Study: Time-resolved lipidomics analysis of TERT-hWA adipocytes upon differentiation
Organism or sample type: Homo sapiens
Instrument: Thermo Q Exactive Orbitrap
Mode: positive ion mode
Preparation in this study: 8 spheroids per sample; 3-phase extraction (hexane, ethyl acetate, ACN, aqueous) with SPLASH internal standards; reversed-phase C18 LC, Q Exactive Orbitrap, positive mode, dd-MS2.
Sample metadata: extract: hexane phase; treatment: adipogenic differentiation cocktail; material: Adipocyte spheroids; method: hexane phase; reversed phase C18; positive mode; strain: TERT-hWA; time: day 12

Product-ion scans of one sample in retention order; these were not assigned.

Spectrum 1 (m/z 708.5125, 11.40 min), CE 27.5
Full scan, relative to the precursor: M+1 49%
mz,intensity
55.0294,55
439.2042,111
495.2669,999
551.3297,908
555.3245,88
607.3921,423
611.3872,87
663.4545,94
667.4498,66

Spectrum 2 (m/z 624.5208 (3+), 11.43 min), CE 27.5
mz,intensity
135.1170,42
158.9643,109
198.9567,34
209.1904,30
216.9231,645
226.9519,876
228.9396,30
237.2214,77
325.2390,34
352.8977,195
353.2690,999
381.3003,325
409.3314,40
420.8872,39
519.4421,297
547.4729,100

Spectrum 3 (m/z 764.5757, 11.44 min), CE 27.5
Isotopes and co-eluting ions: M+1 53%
mz,intensity
60.0817,48
101.1080,55
102.1283,999

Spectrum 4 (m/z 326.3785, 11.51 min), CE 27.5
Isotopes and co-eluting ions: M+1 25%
mz,intensity
59.0500,50
65.9367,96
98.9848,566
159.0421,167
174.9927,104
235.0497,19
326.3787,999

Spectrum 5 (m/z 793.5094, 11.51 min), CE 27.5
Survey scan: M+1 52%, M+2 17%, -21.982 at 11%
mz,intensity
74.9600,28
79.8849,24
90.9772,48
97.0072,135
130.1597,105
131.1630,40
158.9646,37
160.1034,24
245.0283,768
344.9495,26
347.8390,26
395.9070,28
517.8391,26
537.2705,410
539.2853,175
549.4900,58
571.4727,31
793.5095,999

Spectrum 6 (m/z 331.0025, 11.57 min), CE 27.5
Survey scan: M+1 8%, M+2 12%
mz,intensity
80.9486,80
97.0073,52
98.9848,999
116.9954,33
159.0420,233
174.9924,64
176.9896,115
215.0836,48

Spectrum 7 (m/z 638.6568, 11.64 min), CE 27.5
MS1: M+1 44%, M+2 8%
mz,intensity
60.0816,35
97.0088,31
102.1283,999

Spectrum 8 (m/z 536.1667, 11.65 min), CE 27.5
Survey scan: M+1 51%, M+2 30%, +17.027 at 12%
mz,intensity
58.0393,40
65.9593,35
70.9351,38
80.9484,54
89.0605,64
91.0581,107
97.0061,91
97.0087,88
109.0612,39
128.9539,60
149.0449,85
162.9378,38
167.0561,278
192.0431,49
209.1029,152
216.9234,84
223.0635,61
239.0957,51
269.8481,54
281.0511,121
287.9043,54
299.0623,999
341.1097,135
344.9764,202
359.0291,86
359.1191,106
376.0650,55
415.0369,125
453.8081,43
475.0953,77
533.1108,46

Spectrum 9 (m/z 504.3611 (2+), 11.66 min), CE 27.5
mz,intensity
72.7971,92
72.9280,94
87.0671,100
89.0604,145
96.9225,326
97.0081,342
114.4824,91
140.3565,95
148.0743,111
151.0970,124
164.9211,163
167.0557,97
192.0346,98
196.2399,104
199.3772,108
203.4443,109
232.8977,218
232.9085,999
239.1498,110
279.1020,226
280.1066,214
300.8958,868
334.6371,110
347.1773,603
375.8954,113
391.4789,103
403.2417,275
407.2344,194
423.7383,100
427.3975,107
867.5367,115
960.1586,126

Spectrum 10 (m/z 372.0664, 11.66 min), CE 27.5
mz,intensity
52.8950,267
60.0817,479
71.0863,601
82.9456,806
85.0486,280
90.9772,420
97.0058,571
97.0089,628
98.9848,998
107.9673,534
129.0551,953
130.0585,374
147.0656,999
148.0689,453
164.9210,349
174.9927,908
277.2691,393
327.0778,299
346.4030,295

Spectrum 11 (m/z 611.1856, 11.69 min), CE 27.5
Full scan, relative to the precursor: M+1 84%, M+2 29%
mz,intensity
65.0585,63
65.9366,809
73.0476,133
74.0972,999
75.1004,72
75.9226,60
86.9068,55
91.0581,495
97.0078,267
128.0166,64
133.1049,92
135.0033,152
147.1162,68
167.0560,177
209.1027,75
218.9206,78
222.0878,73
239.0957,345
240.0962,187
256.1388,61
279.3026,66
281.2958,109
282.2796,108
285.0106,294
286.0097,180
299.0628,217
299.3060,68
300.0625,267
315.3299,68
355.0703,656
356.0709,774
415.1282,105
416.1284,173
418.9965,72
419.9962,106
471.6647,65

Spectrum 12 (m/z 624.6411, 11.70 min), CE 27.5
mz,intensity
80.9487,71
88.1127,999
90.9773,104
97.0078,47
158.9643,137
216.9230,341
226.9518,415
281.2955,35
282.2796,53
299.3062,49
353.2696,36

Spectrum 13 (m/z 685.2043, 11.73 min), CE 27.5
mz,intensity
73.0475,250
91.0580,687
92.0576,74
114.0738,62
133.1047,196
149.0453,57
158.9646,54
167.0559,349
209.1029,131
216.9233,83
218.9203,101
221.0852,87
225.0432,349
226.0427,125
226.9519,133
239.0954,466
240.0973,173
281.1429,75
285.0104,197
286.0110,98
299.0622,240
300.0633,96
341.0178,51
342.0192,54
355.0703,251
356.0711,342
359.0291,999
360.0292,931
402.0782,59
416.1292,82
418.9972,63
419.0872,210
419.9976,75
420.0875,201
429.0898,133
430.0902,203

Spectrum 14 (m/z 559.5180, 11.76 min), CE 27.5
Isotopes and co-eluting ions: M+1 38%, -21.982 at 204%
mz,intensity
559.4285,7
559.4470,5
559.5190,999
559.5914,6
559.6091,7

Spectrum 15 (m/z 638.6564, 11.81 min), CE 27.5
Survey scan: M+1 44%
mz,intensity
60.0817,38
102.1283,999

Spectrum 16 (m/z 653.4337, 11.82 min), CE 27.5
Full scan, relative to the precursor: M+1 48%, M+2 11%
mz,intensity
90.9773,216
97.0082,999
98.8871,198
105.0704,256
147.0255,189
643.9739,243
653.4323,981

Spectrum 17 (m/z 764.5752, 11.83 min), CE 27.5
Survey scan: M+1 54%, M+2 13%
mz,intensity
60.0817,41
97.0079,58
101.1080,48
102.1283,999

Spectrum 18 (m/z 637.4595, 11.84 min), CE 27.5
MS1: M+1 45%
mz,intensity
74.9171,10
77.0459,9
92.9269,9
94.0302,10
97.0067,24
133.0860,11
233.9485,10
307.3123,11
374.3941,10
397.1934,9
449.9654,12
470.0060,10
622.4319,21
637.4601,999

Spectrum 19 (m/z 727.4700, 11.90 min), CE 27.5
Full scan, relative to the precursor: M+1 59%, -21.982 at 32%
mz,intensity
97.0081,10
712.4464,7
727.4708,999

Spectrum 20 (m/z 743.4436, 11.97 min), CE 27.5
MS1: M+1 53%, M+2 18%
mz,intensity
73.0080,109
91.8576,120
95.0859,136
97.0079,469
195.0998,290
252.1905,126
487.3392,210
549.4864,181
590.4843,182
618.3494,123
654.7928,138
695.3315,133
743.4445,999

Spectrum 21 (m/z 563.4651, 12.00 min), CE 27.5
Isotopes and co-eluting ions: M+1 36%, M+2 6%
mz,intensity
59.0569,21
80.9485,24
97.0058,65
97.0090,52
141.8845,22
158.9644,29
206.8940,22
209.1185,34
216.9233,67
243.9422,28
282.2795,74
285.2432,69
299.3065,22
313.2749,37
313.7850,23
324.1575,24
339.6584,22
459.5220,24
563.4658,999

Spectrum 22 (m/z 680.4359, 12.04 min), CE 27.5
mz,intensity
56.9164,37
57.0708,39
400.1216,31
439.2046,88
455.1818,140
456.1847,229
495.2671,605
511.2442,400
512.2477,999
551.3298,480
555.3237,53
607.3920,249
611.3874,54
663.4541,40
667.4495,34

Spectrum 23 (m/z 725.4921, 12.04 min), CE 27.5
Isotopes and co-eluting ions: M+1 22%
mz,intensity
56.9163,38
97.0060,59
455.1803,53
456.1838,83
484.2484,33
511.2442,438
512.2475,999
540.3100,32
567.3055,32
568.3102,122
589.4801,146

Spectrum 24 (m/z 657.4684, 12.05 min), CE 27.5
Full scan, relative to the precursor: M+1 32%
mz,intensity
90.9773,140
97.0069,362
126.0987,31
172.1686,31
229.0650,82
229.0757,42
311.2589,51
558.0783,35
586.5176,34
589.4817,999

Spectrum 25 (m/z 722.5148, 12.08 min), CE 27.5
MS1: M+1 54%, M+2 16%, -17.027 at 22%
mz,intensity
57.0707,175
60.0817,36
97.0063,61
425.1754,307
481.2384,999
537.3013,513
593.3641,119

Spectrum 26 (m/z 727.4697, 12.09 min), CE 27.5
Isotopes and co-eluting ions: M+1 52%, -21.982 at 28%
mz,intensity
53.0539,6
58.0153,5
66.0496,75
90.0582,7
97.0077,24
175.9886,6
195.1713,6
197.2159,6
226.9523,8
325.2626,7
342.1512,7
359.0298,8
487.3743,7
513.2485,17
514.2486,15
686.4409,9
708.0519,9
712.4479,10
724.0927,7
727.4709,999

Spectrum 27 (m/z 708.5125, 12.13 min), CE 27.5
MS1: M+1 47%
mz,intensity
55.0296,47
97.0085,39
439.2045,140
495.2669,999
551.3297,899
555.3262,79
607.3921,471
611.3878,134
663.4548,97
667.4504,78

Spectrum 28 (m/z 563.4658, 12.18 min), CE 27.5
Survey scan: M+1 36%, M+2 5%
mz,intensity
59.9160,37
80.9486,82
84.8777,44
87.1011,41
90.9773,92
97.0058,69
97.0083,82
130.1049,53
189.0234,47
189.2293,45
204.1159,54
206.8939,56
216.9235,205
237.1122,73
282.2798,118
285.2426,69
308.2946,111
314.2921,48
344.2074,50
400.4422,48
461.0645,66
563.4659,999

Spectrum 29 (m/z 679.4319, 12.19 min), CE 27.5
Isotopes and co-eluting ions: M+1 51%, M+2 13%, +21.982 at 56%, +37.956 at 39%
mz,intensity
57.0708,47
97.0070,92
399.1182,36
455.1812,241
511.2052,35
511.2441,999

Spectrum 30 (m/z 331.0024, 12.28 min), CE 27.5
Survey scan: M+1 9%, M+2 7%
mz,intensity
80.9486,60
97.0064,95
98.9848,999
116.9953,33
159.0420,258
174.9927,83
176.9894,106
